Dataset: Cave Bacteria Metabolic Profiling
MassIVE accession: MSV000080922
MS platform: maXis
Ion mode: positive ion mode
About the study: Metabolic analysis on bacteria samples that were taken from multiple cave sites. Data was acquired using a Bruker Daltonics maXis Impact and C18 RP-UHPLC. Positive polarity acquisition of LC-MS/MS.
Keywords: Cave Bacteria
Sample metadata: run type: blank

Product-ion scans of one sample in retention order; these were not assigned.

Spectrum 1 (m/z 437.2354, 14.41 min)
  437.2366:100
  249.1818:14
  212.0888:10
  251.8719:9
  270.8907:9
  187.0832:8
  140.0659:8
  269.1302:8
  240.0828:8
  164.0722:8

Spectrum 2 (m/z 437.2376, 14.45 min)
  437.2359:100
  172.0956:9
  128.9561:9
  135.0074:8
  299.2037:8
  290.0903:7
  258.0260:7
  266.1254:7
  338.1042:7
  212.0928:7

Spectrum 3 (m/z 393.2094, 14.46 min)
  393.2090:100
  131.0071:13
  331.8503:13
  177.0184:13
  149.0218:12
  315.1834:12
  145.0164:12
  183.1750:12
  155.0340:11
  373.1772:11

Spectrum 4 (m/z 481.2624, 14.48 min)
  481.2622:100
  172.0961:14
  254.1023:7
  323.1523:6
  424.2093:6
  207.1426:6
  187.1159:6
  241.0962:6
  142.0633:6
  237.1558:6

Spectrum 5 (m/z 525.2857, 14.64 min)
  525.2885:100
  301.1427:11
  275.1469:6
  510.7603:5
  315.1920:5
  237.9549:5
  249.1531:5
  163.9039:5
  231.0997:5
  252.8819:5

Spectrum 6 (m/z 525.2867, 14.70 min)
  525.2874:100
  523.2706:15
  172.0946:12
  301.1375:11
  249.1072:10
  361.2768:9
  221.0017:7
  315.1863:7
  359.2131:7
  522.6118:7

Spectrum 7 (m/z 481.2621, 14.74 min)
  481.2630:100
  172.0938:15
  343.2131:8
  158.0980:8
  360.2122:7
  240.0803:7
  177.0459:6
  451.9048:6
  479.2426:6
  334.2478:6

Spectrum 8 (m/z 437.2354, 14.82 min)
  437.2346:100
  184.8866:20
  392.2182:9
  217.2181:7
  259.2375:7
  302.8559:7
  153.1315:7
  162.1301:7
  177.0104:7
  149.0244:7

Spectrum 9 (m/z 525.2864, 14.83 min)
  525.2883:100
  184.8927:11
  523.2604:10
  301.1367:9
  245.9571:7
  359.2136:7
  189.1442:7
  250.0642:6
  254.0958:6
  130.0849:6

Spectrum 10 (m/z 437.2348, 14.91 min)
  437.2374:100
  169.0489:16
  355.2200:11
  244.9947:11
  278.1161:11
  211.1065:11
  394.4101:11
  172.0994:11
  337.1689:11
  185.9565:10

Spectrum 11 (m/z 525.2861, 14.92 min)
  525.2867:100
  184.8861:15
  282.0617:9
  521.4636:8
  158.0857:8
  375.2304:7
  211.9970:7
  242.0510:7
  405.2250:7
  185.1334:7

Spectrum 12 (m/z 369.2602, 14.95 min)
  369.2636:100
  184.8851:25
  323.2417:20
  93.0696:13
  177.0211:13
  283.1713:12
  279.0520:12
  326.2291:11
  327.1956:11
  159.1047:11

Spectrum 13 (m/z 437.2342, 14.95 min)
  437.2362:100
  184.8855:10
  162.9935:8
  304.1686:7
  435.2981:7
  213.0287:6
  252.8756:6
  209.2249:6
  162.9031:6
  395.4532:6

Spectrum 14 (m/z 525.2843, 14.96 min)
  525.2867:100
  184.8873:24
  252.8825:15
  523.5953:11
  523.2742:10
  293.1658:8
  135.0259:8
  256.2474:8
  425.3359:8
  242.9705:7

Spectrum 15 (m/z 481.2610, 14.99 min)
  481.2603:100
  331.1700:7
  183.0755:7
  427.3018:7
  333.1480:7
  479.2422:7
  416.3120:6
  148.9833:6
  149.0270:6
  184.8894:6

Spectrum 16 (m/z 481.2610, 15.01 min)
  481.2612:100
  184.8873:12
  343.2208:10
  421.3606:10
  171.1100:8
  327.2856:8
  408.3886:8
  252.8759:8
  272.1781:8
  479.2487:8

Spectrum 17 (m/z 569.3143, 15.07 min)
  569.3153:100
  226.9511:40
  333.2643:18
  184.8876:18
  307.2342:14
  211.1039:13
  372.0226:13
  252.1277:12
  284.8196:12
  310.9106:12

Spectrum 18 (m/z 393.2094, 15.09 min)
  393.2097:100
  226.0664:17
  149.0189:16
  173.0989:14
  109.0975:13
  391.2495:13
  391.2817:10
  231.0882:10
  281.1644:9
  323.2596:9

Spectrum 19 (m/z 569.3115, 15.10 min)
  569.3120:100
  158.9633:35
  226.9493:20
  299.1214:11
  184.8929:10
  162.0999:9
  347.7818:9
  179.0315:9
  323.9963:9
  109.1016:9

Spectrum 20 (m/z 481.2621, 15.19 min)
  481.2613:100
  184.8924:15
  284.8196:11
  172.1075:8
  407.8226:8
  479.2479:7
  148.9325:7
  416.2863:7
  88.0497:7
  242.1998:7

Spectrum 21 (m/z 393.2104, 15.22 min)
  393.2092:100
  184.8882:20
  174.9888:15
  149.0262:14
  173.0180:11
  65.9943:9
  328.2540:9
  199.0190:9
  235.0913:9
  115.9626:8

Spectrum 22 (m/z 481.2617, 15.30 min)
  481.2622:100
  172.0936:11
  184.8835:9
  254.0977:8
  248.8685:7
  479.2503:7
  335.2560:7
  224.0150:6
  118.9723:6
  423.3668:6

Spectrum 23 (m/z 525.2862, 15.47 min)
  525.2870:100
  158.9668:12
  264.9238:10
  372.7934:10
  465.2418:10
  158.0845:9
  334.0048:9
  167.1162:9
  182.8900:9
  523.2656:8

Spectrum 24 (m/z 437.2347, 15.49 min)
  437.2365:100
  184.8902:25
  349.7975:12
  391.1996:11
  172.1026:10
  204.9257:9
  250.1178:9
  185.8834:9
  209.1444:9
  243.9165:9

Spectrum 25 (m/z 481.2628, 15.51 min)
  481.2606:100
  172.0940:15
  184.8885:14
  158.0783:11
  187.9079:8
  346.7926:7
  184.9766:7
  220.9667:7
  343.2223:7
  415.2014:7

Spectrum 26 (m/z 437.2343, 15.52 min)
  437.2350:100
  184.8860:15
  149.1313:10
  378.0777:10
  191.0573:9
  151.0454:9
  184.9793:9
  177.0475:8
  252.8729:8
  377.0811:8

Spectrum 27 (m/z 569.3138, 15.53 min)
  569.3124:100
  184.8912:14
  182.8954:12
  199.0019:11
  407.7941:11
  284.8160:11
  489.3550:11
  405.9417:10
  238.9039:10
  364.8568:10

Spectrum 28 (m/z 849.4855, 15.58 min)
  299.2586:100
  300.2618:29
  435.2481:13
  493.3469:11
  137.1313:11
  195.0843:11
  301.2599:11
  524.9374:11
  830.6733:11
  361.2964:10

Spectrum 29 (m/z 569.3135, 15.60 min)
  569.3126:100
  426.7433:20
  226.9535:15
  567.3008:13
  158.9668:13
  295.8437:13
  172.0940:13
  295.0579:11
  175.0247:11
  293.1825:11

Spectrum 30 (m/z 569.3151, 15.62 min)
  569.3152:100
  184.8862:16
  336.7754:11
  140.9025:11
  291.1852:11
  186.1059:10
  361.2288:10
  481.6949:10
  243.1288:9
  259.1387:9

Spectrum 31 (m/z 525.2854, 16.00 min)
  525.2897:100
  464.7574:16
  373.8304:13
  391.8053:13
  414.4566:12
  172.1334:12
  372.4558:12
  320.3818:12
  441.1780:11
  172.0943:11

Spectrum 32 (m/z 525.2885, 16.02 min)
  525.2861:100
  459.1319:12
  389.1932:10
  520.6428:9
  324.2145:8
  263.0152:8
  389.9072:8
  232.9270:8
  441.4828:8
  272.9198:8

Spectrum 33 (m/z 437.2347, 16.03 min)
  437.2351:100
  214.9193:12
  232.9276:12
  304.9110:12
  287.0312:11
  427.1910:10
  381.3431:10
  94.0329:9
  200.9951:9
  335.9112:9

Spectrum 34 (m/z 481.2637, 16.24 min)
  481.2595:100
  214.9138:16
  248.9040:13
  459.1426:13
  174.9013:12
  359.8061:12
  394.9400:11
  390.2020:11
  443.0133:11
  377.4137:10

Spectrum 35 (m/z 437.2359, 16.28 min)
  437.2361:100
  214.9172:25
  146.1005:18
  179.0503:18
  240.9286:17
  256.9132:15
  307.9839:15
  173.0214:14
  180.8876:13
  158.0885:13

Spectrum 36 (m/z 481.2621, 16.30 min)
  481.2608:100
  156.8885:24
  186.8985:17
  441.1217:16
  298.9393:14
  417.8224:14
  230.8952:14
  325.8775:13
  343.2851:13
  359.4289:13

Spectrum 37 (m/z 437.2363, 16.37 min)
  437.2341:100
  219.1064:13
  364.3373:13
  215.9138:12
  290.8767:12
  428.8159:12
  107.0497:12
  296.9014:12
  305.1995:12
  307.8863:11

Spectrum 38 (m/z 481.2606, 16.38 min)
  481.2619:100
  172.0984:16
  214.9172:13
  402.9680:12
  146.0261:11
  277.8052:11
  389.0563:11
  396.9731:10
  392.0300:10
  149.9385:9

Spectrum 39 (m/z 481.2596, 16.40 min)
  481.2635:100
  172.0971:20
  331.2177:15
  120.8399:11
  395.4178:10
  315.0603:9
  205.0141:9
  248.1446:9
  131.9737:9
  454.2164:9

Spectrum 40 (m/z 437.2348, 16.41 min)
  437.2354:100
  205.0084:17
  320.3892:15
  264.8205:14
  167.0804:13
  378.3951:13
  141.9545:12
  102.9475:12
  304.8418:12
  196.0909:12

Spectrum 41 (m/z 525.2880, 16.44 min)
  525.2874:100
  264.9660:14
  375.8048:13
  313.2052:13
  392.7977:12
  387.1177:12
  348.2974:12
  459.1304:11
  511.3954:11
  211.1443:11

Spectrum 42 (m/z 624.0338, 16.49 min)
  622.0295:100
  540.0059:13
  477.9894:7
  475.9969:5
  415.9723:5
  455.9897:5
  393.9664:4
  541.0119:3
  413.9772:3
  558.0182:3

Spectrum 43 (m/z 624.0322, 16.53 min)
  622.0289:100
  540.0077:12
  477.9870:8
  558.0179:5
  455.9862:4
  393.9700:4
  624.0267:3
  415.9709:3
  331.9483:3
  475.9940:3

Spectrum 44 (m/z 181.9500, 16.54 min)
  97.9672:100
  113.9622:53
  100.9311:29
  159.9684:29
  118.9443:22
  141.9534:22
  101.9495:20
  142.9936:20
  127.0020:20
  176.9762:19

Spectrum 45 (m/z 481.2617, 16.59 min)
  481.2595:100
  214.9159:22
  195.0595:16
  460.5035:16
  210.9248:16
  139.0258:15
  459.1352:15
  219.0415:15
  334.7137:15
  323.2203:15

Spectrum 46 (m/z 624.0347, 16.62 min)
  622.0297:100
  540.0058:17
  477.9902:6
  393.9685:4
  558.0144:4
  475.9928:4
  415.9751:3
  624.0339:3
  413.9766:3
  455.9856:3

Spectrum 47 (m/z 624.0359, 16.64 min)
  622.0298:100
  540.0046:15
  477.9900:5
  558.0178:4
  475.9980:3
  393.9721:3
  624.0325:3
  559.0240:3
  415.9733:2
  455.9864:2

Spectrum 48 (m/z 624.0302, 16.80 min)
  622.0290:100
  540.0051:15
  477.9873:5
  558.0146:5
  393.9703:4
  415.9733:4
  455.9882:4
  351.9593:3
  624.0328:3
  541.0057:3

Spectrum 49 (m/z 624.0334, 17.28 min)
  622.0294:100
  540.0051:13
  477.9881:8
  393.9680:5
  558.0181:4
  624.0334:4
  475.9952:3
  455.9857:3
  331.9514:3
  415.9735:2

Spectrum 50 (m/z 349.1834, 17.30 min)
  349.1821:100
  186.9093:11
  283.0843:11
  206.9138:11
  227.9801:11
  333.6961:11
  317.9882:11
  233.1232:10
  197.0020:10
  171.0294:10

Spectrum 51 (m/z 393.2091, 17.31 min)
  393.2090:100
  329.1779:26
  149.0253:23
  347.1977:17
  327.1602:16
  348.1080:14
  121.0255:12
  167.0360:11
  303.1295:11
  365.2070:11

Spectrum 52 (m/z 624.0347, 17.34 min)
  622.0291:100
  540.0067:12
  477.9914:7
  331.9536:3
  475.9918:3
  393.9694:3
  558.0203:3
  415.9734:3
  351.9571:3
  624.0308:3

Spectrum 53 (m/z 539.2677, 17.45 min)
  539.2661:100
  481.2627:22
  482.2638:19
  397.9238:13
  301.0842:12
  281.1379:11
  472.2914:11
  145.1002:11
  319.6635:11
  321.9315:11

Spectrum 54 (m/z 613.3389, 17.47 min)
  613.3377:100
  476.5038:11
  395.1765:10
  462.9849:9
  393.0403:9
  552.1986:9
  414.0155:9
  214.9712:8
  499.5476:8
  173.1363:8

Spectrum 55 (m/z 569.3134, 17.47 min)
  569.3131:100
  337.1035:10
  423.1209:10
  368.7171:8
  153.1045:8
  158.0883:8
  480.5042:8
  197.0159:7
  247.0152:7
  341.9162:7

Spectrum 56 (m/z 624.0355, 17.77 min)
  622.0282:100
  540.0061:13
  477.9884:7
  558.0178:6
  455.9849:5
  393.9766:4
  624.0375:3
  541.0126:3
  351.9585:3
  415.9692:3

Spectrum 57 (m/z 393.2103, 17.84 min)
  393.2084:100
  331.2154:15
  149.0235:14
  120.9775:12
  353.1665:12
  271.1133:12
  158.0783:11
  313.1365:11
  318.0273:11
  155.0143:11

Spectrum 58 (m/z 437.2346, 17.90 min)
  437.2354:100
  240.0828:22
  298.0634:13
  332.9885:13
  375.9820:13
  419.8930:13
  394.8922:12
  249.1088:12
  335.3977:12
  233.0049:12

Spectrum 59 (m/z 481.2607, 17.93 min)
  481.2638:100
  172.0946:30
  240.0794:13
  283.0544:12
  143.0127:11
  200.9614:11
  219.0210:10
  254.1046:10
  476.6778:10
  211.1414:10

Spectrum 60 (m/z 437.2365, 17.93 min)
  437.2339:100
  158.0870:10
  341.0019:9
  105.0354:8
  158.1159:8
  397.0561:8
  164.1666:8
  159.0947:7
  200.9924:7
  359.2368:7
